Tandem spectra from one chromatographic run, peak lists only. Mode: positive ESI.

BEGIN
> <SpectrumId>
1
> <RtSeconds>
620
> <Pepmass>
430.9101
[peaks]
(90.976 17%)
(96.924 12%)
(104.005 7%)
(121.063 10%)
(140.160 12%)
(156.006 8%)
(156.995 7%)
(158.961 9%)
(159.964 9%)
(163.003 5%)
(168.039 9%)
(190.016 7%)
(217.948 7%)
(224.015 7%)
(226.949 100%)
(227.951 8%)
(230.985 5%)
(233.023 5%)
(241.119 7%)
(248.980 10%)
(262.045 7%)
(265.090 6%)
(284.906 6%)
(294.946 8%)
(301.673 9%)
(301.701 7%)
(314.955 5%)
(315.963 7%)
(317.961 7%)
(328.018 9%)
(362.884 8%)
(428.309 15%)
(428.996 9%)
(429.218 5%)
(429.272 33%)
(429.322 19%)
END

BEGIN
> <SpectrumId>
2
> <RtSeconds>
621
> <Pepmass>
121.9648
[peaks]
(83.055 7%)
(103.955 4%)
(117.138 4%)
(121.964 100%)
END

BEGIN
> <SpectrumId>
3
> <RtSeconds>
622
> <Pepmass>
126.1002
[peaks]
(84.045 87%)
(84.082 44%)
(85.042 33%)
(85.077 46%)
(108.081 42%)
(109.075 44%)
(116.967 50%)
(124.088 100%)
END

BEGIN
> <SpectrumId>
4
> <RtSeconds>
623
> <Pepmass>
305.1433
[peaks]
(80.948 19%)
(87.975 41%)
(91.053 19%)
(92.055 26%)
(104.007 31%)
(148.007 25%)
(151.012 21%)
(168.041 48%)
(170.028 94%)
(190.020 79%)
(191.011 17%)
(212.235 56%)
(236.983 19%)
(247.152 19%)
(258.998 25%)
(259.109 16%)
(264.118 25%)
(276.187 21%)
(303.114 19%)
(303.144 100%)
END

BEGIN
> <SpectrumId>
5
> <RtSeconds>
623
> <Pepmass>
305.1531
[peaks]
(82.026 4%)
(87.974 3%)
(90.975 3%)
(91.055 10%)
(92.055 6%)
(104.007 2%)
(105.008 5%)
(110.065 3%)
(126.974 3%)
(167.029 3%)
(168.005 3%)
(168.036 6%)
(169.008 5%)
(169.039 3%)
(177.110 4%)
(190.018 14%)
(191.020 7%)
(210.784 4%)
(212.240 16%)
(214.251 3%)
(215.003 3%)
(219.042 4%)
(239.025 4%)
(246.203 4%)
(248.105 3%)
(258.012 4%)
(260.991 3%)
(266.145 3%)
(303.131 8%)
(303.288 5%)
(305.155 100%)
END

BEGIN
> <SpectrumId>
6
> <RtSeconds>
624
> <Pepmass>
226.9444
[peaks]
(90.976 100%)
(111.118 2%)
(125.090 3%)
(147.069 2%)
(151.146 3%)
(158.073 2%)
(158.963 41%)
(161.021 3%)
(184.199 2%)
(187.112 3%)
END

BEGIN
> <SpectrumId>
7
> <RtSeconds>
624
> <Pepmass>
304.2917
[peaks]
(90.978 40%)
(91.055 34%)
(104.007 71%)
(151.008 37%)
(154.976 29%)
(155.962 85%)
(158.945 29%)
(162.999 27%)
(165.047 41%)
(168.036 100%)
(170.031 89%)
(173.104 38%)
(177.012 32%)
(190.018 84%)
(191.015 37%)
(212.231 37%)
(214.249 36%)
(234.979 33%)
(237.064 30%)
(241.141 40%)
(258.004 51%)
(259.002 27%)
(262.969 37%)
(284.123 34%)
END

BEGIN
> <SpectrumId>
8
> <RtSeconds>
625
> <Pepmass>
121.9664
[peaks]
(121.078 2%)
(121.964 100%)
(122.068 5%)
(122.095 19%)
END

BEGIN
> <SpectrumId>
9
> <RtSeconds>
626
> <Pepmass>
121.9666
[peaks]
(82.069 14%)
(121.965 100%)
END

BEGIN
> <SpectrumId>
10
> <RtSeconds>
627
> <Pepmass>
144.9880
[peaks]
(104.956 1%)
(121.965 100%)
(131.961 20%)
END

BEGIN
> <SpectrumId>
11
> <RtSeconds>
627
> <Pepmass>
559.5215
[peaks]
(90.976 16%)
(115.979 5%)
(133.086 6%)
(145.082 8%)
(158.935 8%)
(158.963 11%)
(185.130 6%)
(187.056 5%)
(195.996 5%)
(210.903 6%)
(213.918 4%)
(216.924 5%)
(223.954 7%)
(226.952 21%)
(256.964 5%)
(258.881 9%)
(284.917 6%)
(285.104 8%)
(294.929 7%)
(311.169 4%)
(322.010 6%)
(352.885 5%)
(358.890 4%)
(373.105 5%)
(398.006 5%)
(420.883 6%)
(430.976 9%)
(458.292 6%)
(466.038 6%)
(501.012 8%)
(510.924 5%)
(516.324 6%)
(524.675 6%)
(557.301 9%)
(557.363 8%)
(559.518 100%)
END

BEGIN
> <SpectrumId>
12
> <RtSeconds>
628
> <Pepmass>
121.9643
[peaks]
(77.910 6%)
(105.073 7%)
(120.081 4%)
(121.964 100%)
END

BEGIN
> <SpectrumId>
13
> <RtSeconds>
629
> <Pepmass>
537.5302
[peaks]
(161.016 5%)
(168.038 8%)
(177.104 7%)
(182.894 8%)
(184.235 10%)
(190.020 11%)
(201.044 7%)
(258.003 5%)
(274.029 6%)
(278.709 6%)
(281.289 12%)
(282.227 5%)
(282.278 100%)
(283.245 5%)
(283.285 24%)
(299.305 15%)
(300.311 6%)
(305.032 5%)
(310.319 5%)
(322.159 6%)
(335.047 5%)
(336.809 5%)
(339.955 6%)
(341.997 5%)
(359.097 6%)
(367.016 6%)
(402.985 5%)
(404.973 5%)
(417.009 6%)
(470.090 5%)
(470.792 7%)
(493.954 5%)
(534.680 5%)
(535.243 6%)
(535.271 9%)
(537.533 30%)
END

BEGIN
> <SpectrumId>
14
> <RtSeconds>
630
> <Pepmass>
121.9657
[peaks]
(98.950 3%)
(121.965 100%)
END

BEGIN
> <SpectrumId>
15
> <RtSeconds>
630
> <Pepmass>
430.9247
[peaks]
(90.979 28%)
(140.069 10%)
(158.963 30%)
(170.036 10%)
(190.016 14%)
(194.975 5%)
(216.898 6%)
(218.914 9%)
(226.950 100%)
(228.954 12%)
(247.047 5%)
(294.933 6%)
(296.992 6%)
(297.143 6%)
(311.314 5%)
(315.961 7%)
(316.954 9%)
(361.070 14%)
(361.246 11%)
(411.274 6%)
(412.960 5%)
(415.259 8%)
(428.298 26%)
(429.110 8%)
(429.283 29%)
(429.379 8%)
END

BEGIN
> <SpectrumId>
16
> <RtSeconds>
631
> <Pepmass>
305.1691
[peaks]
(87.974 34%)
(92.057 38%)
(105.004 40%)
(136.112 26%)
(148.005 30%)
(149.142 35%)
(151.010 45%)
(152.964 20%)
(168.033 85%)
(170.029 54%)
(172.994 27%)
(184.982 27%)
(190.018 100%)
(191.018 42%)
(201.074 25%)
(212.239 84%)
(214.224 38%)
(258.994 24%)
(303.138 92%)
END

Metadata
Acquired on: maXis
Study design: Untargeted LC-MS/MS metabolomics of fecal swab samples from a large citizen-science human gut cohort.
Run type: blank
Project: AmericanGut3K dataset
MassIVE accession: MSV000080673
